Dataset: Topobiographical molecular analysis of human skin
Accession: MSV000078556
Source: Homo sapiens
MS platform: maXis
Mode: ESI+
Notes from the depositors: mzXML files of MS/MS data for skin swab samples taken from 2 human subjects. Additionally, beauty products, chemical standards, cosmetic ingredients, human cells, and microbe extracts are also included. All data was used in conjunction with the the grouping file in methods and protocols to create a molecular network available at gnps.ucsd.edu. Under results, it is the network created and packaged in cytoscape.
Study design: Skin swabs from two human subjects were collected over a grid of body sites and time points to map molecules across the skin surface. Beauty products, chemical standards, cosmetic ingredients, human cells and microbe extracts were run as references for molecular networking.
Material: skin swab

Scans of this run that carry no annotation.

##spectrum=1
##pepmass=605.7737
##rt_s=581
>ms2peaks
#1 117.1281 6
#2 255.3069 6
#3 261.1880 18
#4 267.2415 7
#5 269.8102 7
#6 309.3722 7
#7 337.2116 7
#8 365.2516 100
#9 366.2562 27
#10 367.2527 5
#11 598.3085 7
#12 598.9843 5
#13 599.9604 9
#14 600.6321 7
#15 601.2946 7
#16 603.1658 7
#17 603.6513 15
#18 603.9934 7
//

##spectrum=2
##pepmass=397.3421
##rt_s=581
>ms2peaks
#1 92.0607 5
#2 105.0690 10
#3 120.0907 7
#4 124.1175 5
#5 133.1009 6
#6 135.1178 5
#7 145.1005 10
#8 158.9653 6
#9 178.0956 5
#10 183.2047 5
#11 195.1197 5
#12 238.1741 6
#13 259.0983 5
#14 299.1472 5
#15 378.3304 5
#16 378.3923 5
#17 395.3640 18
#18 397.3456 100
//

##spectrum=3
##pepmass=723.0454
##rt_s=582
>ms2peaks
#1 115.1111 10
#2 173.1521 17
#3 283.2616 100
#4 284.2662 22
#5 285.2639 12
#6 307.2663 13
#7 337.0985 9
#8 381.1028 14
#9 405.3193 8
#10 714.5493 10
#11 718.7482 9
#12 719.6211 8
#13 720.2079 11
#14 720.5424 9
#15 720.6284 55
#16 721.3194 24
#17 721.5449 18
#18 723.0529 49
//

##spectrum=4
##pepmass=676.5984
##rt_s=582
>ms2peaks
#1 135.1155 5
#2 163.0741 4
#3 264.2374 4
#4 283.2600 22
#5 284.2652 4
#6 307.2596 10
#7 308.2610 4
#8 337.1049 52
#9 338.1062 8
#10 361.2371 8
#11 365.1353 100
#12 366.1383 20
#13 367.1356 5
#14 379.2475 4
#15 457.3455 5
#16 673.5113 5
#17 673.5366 4
#18 676.6058 14
//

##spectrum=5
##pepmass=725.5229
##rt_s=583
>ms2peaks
#1 115.1101 15
#2 117.0908 9
#3 173.1542 12
#4 231.1923 14
#5 233.1764 15
#6 283.2591 9
#7 284.2663 12
#8 285.2672 11
#9 337.1070 12
#10 381.1103 8
#11 714.0386 10
#12 721.3378 10
#13 721.6420 8
#14 722.3168 11
#15 722.5508 79
#16 723.0528 100
#17 723.3268 9
#18 723.5546 70
//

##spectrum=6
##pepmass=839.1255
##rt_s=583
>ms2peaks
#1 115.1098 29
#2 161.1317 20
#3 173.1526 19
#4 175.1311 17
#5 227.1991 43
#6 231.1958 19
#7 309.2769 58
#8 310.2775 22
#9 311.2917 35
#10 354.8540 17
#11 366.1435 17
#12 662.6009 31
#13 680.6179 25
#14 834.6989 17
#15 835.7003 44
#16 836.5626 18
#17 836.7170 42
#18 839.1358 100
//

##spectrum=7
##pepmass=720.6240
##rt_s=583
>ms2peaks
#1 115.1099 8
#2 173.1538 16
#3 272.7067 10
#4 283.2621 100
#5 284.2659 21
#6 307.2625 14
#7 337.1002 8
#8 381.1056 26
#9 497.2776 9
#10 714.0322 9
#11 714.5394 10
#12 715.0330 8
#13 716.5422 9
#14 717.0262 12
#15 717.5358 17
#16 718.5271 8
#17 718.6131 33
#18 720.6305 69
//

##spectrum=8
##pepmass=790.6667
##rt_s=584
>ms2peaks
#1 107.9643 8
#2 109.8419 9
#3 177.1393 10
#4 193.2140 9
#5 270.1459 9
#6 307.2584 13
#7 309.2785 76
#8 310.2801 50
#9 311.2881 24
#10 337.0963 10
#11 338.1077 8
#12 340.1935 9
#13 365.1355 12
#14 489.3697 8
#15 503.2995 10
#16 788.5861 15
#17 788.7399 10
#18 790.6765 100
//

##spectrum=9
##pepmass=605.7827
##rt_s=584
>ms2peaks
#1 173.1540 11
#2 261.1080 33
#3 262.1114 7
#4 279.1537 7
#5 283.2578 8
#6 327.7608 11
#7 337.1019 8
#8 365.1343 100
#9 366.1379 45
#10 367.1364 13
#11 598.1076 12
#12 598.4504 10
#13 600.1031 16
#14 601.7604 10
#15 603.4581 12
#16 603.7960 16
#17 604.1362 10
#18 605.7860 8
//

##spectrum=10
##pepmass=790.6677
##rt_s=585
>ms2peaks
#1 95.0839 5
#2 109.0972 5
#3 111.0855 5
#4 173.1504 8
#5 177.1101 5
#6 203.0498 5
#7 204.1534 6
#8 247.2491 6
#9 283.2643 7
#10 309.2772 79
#11 310.2838 26
#12 311.2920 8
#13 622.4712 5
#14 720.0045 5
#15 787.5609 12
#16 788.5736 9
#17 788.6551 15
#18 790.6738 100
//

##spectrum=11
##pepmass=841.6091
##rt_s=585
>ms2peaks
#1 115.1134 9
#2 117.0912 11
#3 173.1512 27
#4 175.1340 10
#5 219.1539 8
#6 227.2043 27
#7 231.1977 14
#8 233.1733 10
#9 269.2492 10
#10 365.1347 14
#11 533.4138 8
#12 837.6181 8
#13 838.6384 100
#14 838.7204 14
#15 838.8329 9
#16 839.1368 88
#17 839.6424 70
#18 841.6182 45
//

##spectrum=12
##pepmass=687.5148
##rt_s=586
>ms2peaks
#1 255.2278 9
#2 283.2607 34
#3 297.2767 23
#4 305.2124 9
#5 309.2772 100
#6 310.2805 30
#7 365.1342 7
#8 377.2277 10
#9 401.2278 22
#10 403.2369 8
#11 599.4548 15
#12 600.4495 9
#13 679.0072 9
#14 683.5051 17
#15 684.8420 8
#16 685.0132 8
#17 685.5076 15
#18 687.5154 86
//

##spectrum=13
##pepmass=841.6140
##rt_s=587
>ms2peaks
#1 115.1101 14
#2 117.0918 15
#3 173.1516 16
#4 233.1679 12
#5 261.0990 8
#6 330.7545 7
#7 337.1032 8
#8 372.2412 7
#9 445.3185 9
#10 495.5412 11
#11 621.4174 8
#12 680.5956 7
#13 822.6264 8
#14 838.6346 100
#15 839.1351 99
#16 839.6423 73
#17 839.7493 9
#18 841.6153 89
//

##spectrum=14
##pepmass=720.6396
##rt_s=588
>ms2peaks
#1 115.1114 43
#2 117.0900 19
#3 173.1530 100
#4 175.1321 22
#5 185.1326 20
#6 231.1945 33
#7 233.1721 33
#8 241.1984 19
#9 269.7190 27
#10 283.2617 76
#11 284.2683 17
#12 289.2334 24
#13 298.7379 56
#14 327.7610 18
#15 381.1092 27
#16 405.3153 21
#17 714.0397 32
#18 720.6330 97
//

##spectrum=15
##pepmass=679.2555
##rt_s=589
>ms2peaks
#1 239.1229 3
#2 272.1980 2
#3 283.2614 5
#4 284.2657 3
#5 335.1802 2
#6 337.1019 62
#7 338.1042 15
#8 340.9449 3
#9 361.2350 4
#10 362.2409 2
#11 365.1346 100
#12 366.1389 28
#13 367.1441 3
#14 379.2484 4
#15 380.2466 4
#16 676.6129 3
#17 677.5302 2
#18 677.6082 4
//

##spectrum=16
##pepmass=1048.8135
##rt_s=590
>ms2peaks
#1 138.9085 9
#2 195.1751 10
#3 233.0744 11
#4 233.1655 11
#5 261.1075 18
#6 309.2765 100
#7 310.2773 24
#8 311.2840 12
#9 312.2863 9
#10 365.1318 13
#11 376.0790 9
#12 598.8768 10
#13 659.4039 10
#14 792.6422 10
#15 811.6938 12
#16 815.7292 11
#17 1046.8070 16
#18 1048.8191 60
//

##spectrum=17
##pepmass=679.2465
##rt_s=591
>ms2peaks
#1 269.7171 3
#2 283.2625 3
#3 284.2657 5
#4 337.1026 58
#5 338.1061 8
#6 339.1086 4
#7 365.1341 100
#8 366.1372 28
#9 367.1395 5
#10 677.5178 2
//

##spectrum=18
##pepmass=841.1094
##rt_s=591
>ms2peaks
#1 115.1115 26
#2 117.0864 26
#3 173.1562 24
#4 174.1569 13
#5 203.1655 11
#6 255.1511 15
#7 269.2406 10
#8 273.2615 11
#9 289.2307 11
#10 337.1081 29
#11 365.1354 16
#12 445.3258 10
#13 472.8585 15
#14 837.7169 13
#15 838.6347 98
#16 839.1365 100
#17 839.5670 11
#18 841.1069 62
//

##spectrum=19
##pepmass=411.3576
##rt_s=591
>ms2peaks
#1 107.9636 4
#2 125.1312 4
#3 129.0737 6
#4 138.0144 4
#5 145.0935 4
#6 149.1252 4
#7 163.1453 4
#8 165.0681 5
#9 165.1576 4
#10 174.1320 5
#11 175.1067 5
#12 177.0510 4
#13 177.0918 4
#14 189.1254 4
#15 231.2106 4
#16 275.2719 7
#17 363.3141 4
#18 411.3563 100
//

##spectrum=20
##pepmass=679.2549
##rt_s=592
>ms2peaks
#1 214.1537 3
#2 233.1747 3
#3 283.2613 4
#4 337.1019 53
#5 337.1876 3
#6 338.1061 10
#7 339.1132 3
#8 361.2390 2
#9 365.1334 100
#10 366.1378 32
#11 367.1393 7
#12 676.6143 2
#13 677.6250 2
//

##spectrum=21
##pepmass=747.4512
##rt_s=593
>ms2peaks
#1 107.0878 6
#2 133.0641 7
#3 135.0021 6
#4 143.0108 7
#5 160.0926 6
#6 263.2427 6
#7 270.7239 9
#8 309.2715 14
#9 310.2906 6
#10 337.0608 6
#11 337.1027 100
#12 338.1093 20
#13 339.1081 8
#14 738.6176 6
#15 743.4723 6
#16 745.2026 6
#17 745.5251 8
#18 745.5677 11
//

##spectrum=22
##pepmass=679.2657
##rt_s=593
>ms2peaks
#1 105.0403 2
#2 146.0895 2
#3 187.1272 2
#4 243.0928 2
#5 268.1588 2
#6 337.1023 44
#7 338.1062 9
#8 339.1026 4
#9 365.1349 100
#10 366.1380 20
#11 367.1443 3
#12 676.6224 3
#13 677.6027 3
//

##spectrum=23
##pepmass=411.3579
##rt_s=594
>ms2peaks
#1 123.1163 8
#2 127.0385 7
#3 129.0632 6
#4 131.0822 7
#5 182.0899 7
#6 203.9292 8
#7 216.1331 7
#8 220.9325 8
#9 243.1803 7
#10 252.0556 6
#11 274.9445 6
#12 275.2698 10
#13 343.0341 6
#14 365.0351 7
#15 368.8741 6
#16 395.3676 6
#17 409.3208 7
#18 411.3609 100
//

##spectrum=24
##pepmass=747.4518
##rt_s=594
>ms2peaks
#1 117.0859 7
#2 133.1012 7
#3 201.0520 7
#4 214.9247 6
#5 216.9347 7
#6 227.0530 7
#7 271.0879 6
#8 305.0082 6
#9 307.1786 6
#10 323.2878 7
#11 329.2996 7
#12 337.1019 100
#13 338.1070 19
#14 365.1324 8
#15 621.4136 7
#16 685.8456 6
#17 731.6228 6
#18 745.4109 7
//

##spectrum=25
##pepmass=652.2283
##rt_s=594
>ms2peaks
#1 148.9756 6
#2 204.1365 7
#3 208.7900 8
#4 232.9335 7
#5 268.1661 7
#6 268.9480 7
#7 285.0072 8
#8 307.8236 7
#9 313.2118 7
#10 317.1615 10
#11 337.1039 100
#12 338.1058 24
#13 339.1105 8
#14 341.2762 7
#15 398.9176 7
#16 587.7257 7
#17 599.7836 7
#18 640.9732 7
//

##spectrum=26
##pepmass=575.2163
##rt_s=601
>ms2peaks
#1 105.0324 5
#2 150.0573 6
#3 232.1347 5
#4 261.1087 22
#5 262.1137 8
#6 263.1302 5
#7 273.9396 5
#8 315.9301 5
#9 337.1027 100
#10 338.1064 14
#11 339.1165 5
#12 365.1333 40
#13 366.1375 9
#14 415.5097 5
#15 437.8527 6
#16 493.8347 5
#17 504.8971 5
#18 539.4889 5
//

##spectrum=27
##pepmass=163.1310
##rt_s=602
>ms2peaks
#1 100.9899 9
#2 105.0318 100
#3 106.0340 13
#4 107.0377 7
#5 107.0729 7
#6 113.9585 7
#7 114.9731 7
#8 116.9711 7
#9 117.9619 8
#10 123.0848 9
#11 123.9693 9
#12 124.9551 7
#13 139.9789 14
#14 142.9741 7
#15 145.0618 9
#16 145.1336 7
#17 151.1123 7
#18 153.9749 9
//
